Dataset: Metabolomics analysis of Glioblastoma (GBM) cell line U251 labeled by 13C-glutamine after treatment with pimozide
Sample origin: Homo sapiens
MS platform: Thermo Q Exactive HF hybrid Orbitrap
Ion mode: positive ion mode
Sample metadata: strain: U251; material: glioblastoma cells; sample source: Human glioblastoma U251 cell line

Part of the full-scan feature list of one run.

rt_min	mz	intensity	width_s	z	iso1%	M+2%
16.17	139.075	2.7e5	5	-	-	-
16.19	179.063	1.4e5	11	-	-	-
16.20	273.169	2.2e5	4	-	-	-
16.20	295.151	2.2e5	5	1	16	-
16.20	290.196	2.2e5	5	-	-	-
16.21	209.117	1.5e5	6	-	-	-
16.22	302.159	1.3e5	14	-	-	-
16.24	343.172	1.9e5	4	1	20	-
16.24	338.216	1.6e5	2	-	-	-
16.24	281.136	2.2e5	6	1	14	-
16.24	237.109	2.2e5	5	-	-	-
16.24	232.154	1.5e5	5	-	-	-
16.25	216.159	5.8e5	7	1	12	-
16.25	181.122	5.4e5	7	1	11	-
16.26	243.206	1.9e5	2	-	-	-
16.28	239.164	1.7e5	5	-	-	-
16.30	199.133	3.3e5	11	1	12	-
16.31	776.415	7.4e5	2	2	93	-
16.32	336.201	1.4e5	13	-	-	-
16.33	258.169	1.7e5	5	-	-	-
16.33	271.190	1.3e5	4	-	-	-
16.34	363.224	1.9e5	2	1	34	-
16.35	144.174	2.7e5	8	-	-	-
16.35	341.242	2.5e5	2	1	19	-
16.36	273.169	1.8e5	3	-	-	-
16.41	232.154	5.7e5	4	1	13	-
16.41	97.065	5.4e5	8	1	7	-
16.42	343.135	1.6e5	5	1	18	-
16.43	230.154	2.3e5	6	1	23	-
16.43	338.180	1.6e5	5	-	-	-
16.43	296.206	1.4e5	8	-	-	-
16.43	182.190	1.4e5	8	-	-	-
16.44	320.206	2.8e5	5	1	17	-
16.44	279.179	1.4e5	8	-	-	-
16.45	211.132	3.4e5	8	-	-	-
16.45	226.143	1.6e5	4	-	-	-
16.45	403.193	1.4e5	11	1	19	-
16.46	318.190	7.2e5	4	1	19	-
16.46	257.157	1.6e5	5	-	-	-
16.46	256.154	1.2e6	6	-	-	-
16.47	240.159	1.4e5	3	-	-	-
16.47	223.132	1.8e5	4	-	-	-
16.47	313.248	1.9e5	2	1	19	-
16.50	246.169	2.4e5	4	-	-	-
16.51	218.138	1.7e5	4	-	-	-
16.51	172.169	1.3e5	3	-	-	-
16.51	144.138	1.7e5	5	-	-	-
16.52	270.169	7.7e5	4	-	-	-
16.52	113.096	3.4e5	3	-	-	-
16.53	186.148	1.4e5	4	-	-	-
16.54	253.143	5.2e5	5	-	-	-
16.55	313.161	2.6e5	3	1	18	-
16.55	209.117	2.2e5	5	1	13	-
16.56	302.159	1.5e5	4	1	14	-
16.57	323.146	3.4e5	7	1	16	-
16.57	141.091	2.2e5	5	-	-	-
16.57	318.190	9.1e5	5	1	16	-
16.59	260.149	2.3e5	7	-	-	-
16.59	300.180	1.4e5	13	1	18	-
16.61	306.190	1.6e5	5	1	22	-
16.62	200.164	3.6e5	6	-	-	-
16.62	184.169	1.5e5	2	-	-	-
16.63	255.158	4.0e5	3	-	-	-
16.63	264.180	2.9e5	5	-	-	-
16.63	222.146	1.3e5	6	-	-	-
16.63	184.206	2.1e5	9	1	14	-
16.63	272.185	1.4e5	6	-	-	-
16.63	155.106	2.8e5	8	1	10	-
16.63	269.136	1.8e5	22	-	-	-
16.64	247.153	6.1e5	5	1	10	-
16.64	61.028	4.2e5	36	-	-	-
16.64	84.081	2.7e5	100	-	-	-
16.64	113.059	3.0e5	8	-	-	-
16.66	843.608	1.4e5	7	-	-	-
16.66	243.158	1.4e5	9	-	-	-
16.66	244.153	2.6e5	5	1	15	-
16.66	841.608	3.9e5	7	-	-	-
16.67	841.524	2.0e5	7	-	-	-
16.67	245.125	3.3e5	3	-	-	-
16.67	223.144	2.5e5	2	1	15	-
16.67	163.111	7.4e5	3	1	13	-
16.67	841.944	5.3e5	7	-	-	-
16.67	842.111	3.3e5	7	-	-	-
16.67	283.152	2.1e5	9	1	17	-
16.67	278.195	1.5e5	7	-	-	-
16.68	842.027	4.4e5	8	-	-	-
16.68	777.180	2.1e5	5	-	-	-
16.69	841.860	6.5e5	8	-	-	-
16.69	777.103	2.2e5	6	-	-	-
16.70	841.776	6.8e5	7	-	-	-
16.70	841.692	6.0e5	8	-	-	-
16.70	843.692	1.8e5	4	-	-	-
16.70	777.335	1.5e5	6	-	-	-
16.70	144.138	9.5e5	3	1	9	-
16.70	371.046	5.8e5	4	1	10	5
16.70	777.257	1.9e5	6	-	-	-
16.70	777.025	1.5e5	6	-	-	-
16.70	842.194	2.0e5	8	-	-	-
16.70	842.278	1.7e5	4	-	-	-
16.70	843.776	1.3e5	5	-	-	-
